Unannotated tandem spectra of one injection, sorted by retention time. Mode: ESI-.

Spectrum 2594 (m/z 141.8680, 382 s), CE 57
141.8682		100;
64.2140		6;
55.4748		6

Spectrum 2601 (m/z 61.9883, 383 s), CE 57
61.9883		100

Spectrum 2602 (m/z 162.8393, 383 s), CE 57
162.8392		100;
61.9882		1

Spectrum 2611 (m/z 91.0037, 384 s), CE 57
84.2258		100;
64.6058		91;
83.2740		88;
54.9541		82

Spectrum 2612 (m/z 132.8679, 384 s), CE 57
132.8679		100;
56.0078		1

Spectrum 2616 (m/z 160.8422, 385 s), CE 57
160.8421		100;
160.8083		1;
160.8853		1

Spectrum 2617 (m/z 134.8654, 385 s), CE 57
134.8654		100;
120.8499		1;
75.0605		1

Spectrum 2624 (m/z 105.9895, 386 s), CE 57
59.9964		100;
105.9895		15;
83.5118		4;
57.7875		4;
69.0260		4;
69.3654		3

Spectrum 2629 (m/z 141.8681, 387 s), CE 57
141.8681		100;
142.0511		15

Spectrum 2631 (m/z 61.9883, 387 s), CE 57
61.9883		100

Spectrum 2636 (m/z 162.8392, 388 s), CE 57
162.8392		100;
61.9884		1

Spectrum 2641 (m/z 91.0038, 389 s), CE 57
66.1624		100;
83.9869		88;
55.1323		74;
86.5410		70;
62.8455		69

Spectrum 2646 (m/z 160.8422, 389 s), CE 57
160.8422		100;
160.8103		2;
160.8828		2

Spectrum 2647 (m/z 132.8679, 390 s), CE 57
132.8679		100;
132.8989		2;
132.8439		2;
132.8329		1

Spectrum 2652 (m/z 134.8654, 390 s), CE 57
134.8654		100;
134.8960		2;
134.8412		1

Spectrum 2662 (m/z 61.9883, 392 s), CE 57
61.9883		100

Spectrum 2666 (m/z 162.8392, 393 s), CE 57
162.8392		100;
61.9883		1

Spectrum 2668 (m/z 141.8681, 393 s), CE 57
141.8682		100;
63.5313		8;
111.7293		7;
102.2712		7;
84.7664		7;
50.4038		6;
108.7359		6;
111.7378		6

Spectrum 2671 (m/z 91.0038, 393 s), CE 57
69.3913		100;
67.9631		99;
65.1786		82;
59.8691		79

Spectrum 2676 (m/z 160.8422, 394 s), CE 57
160.8422		100;
160.8761		2;
160.7984		1

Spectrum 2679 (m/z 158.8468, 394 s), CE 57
158.8468		100;
57.9178		1;
114.0919		1;
112.1151		1

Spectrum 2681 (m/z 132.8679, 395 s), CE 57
132.8679		100;
90.8865		1;
101.8805		1

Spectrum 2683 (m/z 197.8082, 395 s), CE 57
162.8392		100;
197.8082		93;
160.8422		36

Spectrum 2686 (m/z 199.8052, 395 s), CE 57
199.8051		100;
162.8392		75;
164.8362		72

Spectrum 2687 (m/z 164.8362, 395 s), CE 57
164.8364		100;
159.8601		1;
161.8572		1;
147.0454		1

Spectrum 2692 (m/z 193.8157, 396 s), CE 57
158.8468		100;
193.8156		62

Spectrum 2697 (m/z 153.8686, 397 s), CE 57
153.8687		100;
118.8997		4

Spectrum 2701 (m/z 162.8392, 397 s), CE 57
162.8393		100;
162.8737		2;
162.8140		1;
162.7945		1

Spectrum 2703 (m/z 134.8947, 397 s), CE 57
134.8948		100;
99.9259		22;
100.9259		1

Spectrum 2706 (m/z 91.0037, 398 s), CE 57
70.8926		100;
64.2871		95

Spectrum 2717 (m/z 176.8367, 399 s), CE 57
176.8367		100;
99.9258		1;
78.8820		1

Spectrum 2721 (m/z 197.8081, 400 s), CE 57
162.8392		100;
197.8081		76;
160.8422		39

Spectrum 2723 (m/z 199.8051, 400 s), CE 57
199.8051		100;
162.8392		88;
164.8362		82

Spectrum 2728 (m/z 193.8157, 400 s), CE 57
158.8468		100;
193.8156		55

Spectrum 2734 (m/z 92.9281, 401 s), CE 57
92.9280		100;
51.8446		5;
86.8444		4

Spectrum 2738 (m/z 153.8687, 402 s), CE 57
153.8687		100;
118.8998		5

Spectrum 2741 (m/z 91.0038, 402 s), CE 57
70.8196		100;
85.7467		98;
79.4834		97;
62.7689		93

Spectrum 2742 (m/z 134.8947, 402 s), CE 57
134.8948		100;
99.9259		24;
100.9261		1

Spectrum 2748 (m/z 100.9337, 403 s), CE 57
100.9330		100;
80.9251		99

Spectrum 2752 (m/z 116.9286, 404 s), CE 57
116.9286		100;
99.9259		54;
73.0295		23;
100.9259		2;
99.0091		1

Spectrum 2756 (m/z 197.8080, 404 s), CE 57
197.8081		100;
162.8392		89;
160.8422		34

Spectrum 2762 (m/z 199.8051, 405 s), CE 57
199.8052		100;
162.8392		74;
164.8362		66

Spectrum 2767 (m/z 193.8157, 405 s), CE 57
158.8468		100;
193.8156		59

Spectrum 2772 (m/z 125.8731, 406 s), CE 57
125.8728		100;
122.8941		51;
67.5428		45;
87.3936		40;
59.3975		38

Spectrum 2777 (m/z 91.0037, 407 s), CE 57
51.8983		100;
55.1359		90;
57.1481		89;
54.0289		85

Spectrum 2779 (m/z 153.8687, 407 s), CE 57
153.8687		100;
118.8998		3

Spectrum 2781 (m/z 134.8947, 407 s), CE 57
134.8948		100;
99.9259		19;
100.9260		1

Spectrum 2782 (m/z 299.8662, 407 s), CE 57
221.4254		100;
77.5747		84;
146.3179		82;
55.2395		82;
90.0282		76;
95.6432		75;
91.3930		75

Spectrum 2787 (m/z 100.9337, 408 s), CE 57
100.9336		100;
81.9140		17;
69.9945		15

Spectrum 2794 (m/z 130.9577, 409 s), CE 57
85.0661		100;
65.8991		76;
96.1305		72;
89.0017		72

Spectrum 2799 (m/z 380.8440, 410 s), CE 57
128.9596		100;
78.5663		3;
63.3424		3;
141.7091		3;
86.7463		3;
131.9328		3;
81.6392		3;
57.3155		3

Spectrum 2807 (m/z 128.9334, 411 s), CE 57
66.7139		100;
111.2780		100

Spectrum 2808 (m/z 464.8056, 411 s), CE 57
128.9596		100;
212.9206		7;
296.8817		5;
201.9014		4;
222.0794		4;
296.7272		4;
111.9929		3;
247.9684		3

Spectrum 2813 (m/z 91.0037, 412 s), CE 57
61.8910		100;
77.2517		96;
83.4247		94

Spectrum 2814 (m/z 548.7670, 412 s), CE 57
128.9596		100;
296.8815		20;
212.9211		17;
209.9854		4

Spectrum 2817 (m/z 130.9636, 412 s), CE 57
92.8609		100;
63.0390		81;
70.0524		79;
118.0869		74;
55.0079		73

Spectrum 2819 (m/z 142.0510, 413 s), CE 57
142.0512		100;
71.0659		53;
96.5689		49;
63.2060		45

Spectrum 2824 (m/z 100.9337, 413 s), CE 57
73.8806		100

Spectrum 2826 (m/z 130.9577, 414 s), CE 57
85.0659		100;
65.2382		55;
50.6096		53

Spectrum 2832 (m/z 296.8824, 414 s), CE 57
128.9596		100;
217.8211		8;
66.1021		4;
112.9872		3;
51.8333		3

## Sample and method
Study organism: Eggerthella lenta
MS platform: Thermo Q Exactive HF hybrid Orbitrap
Sample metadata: material: Bacterial culture supernatant; time point: TP3; arg group: R; sample: R_c_TP3i_3; strain: c; chromatography: HILIC; ACQUITY UPLC BEH Amide (150 x 2.1mm,1.7um)
Dataset: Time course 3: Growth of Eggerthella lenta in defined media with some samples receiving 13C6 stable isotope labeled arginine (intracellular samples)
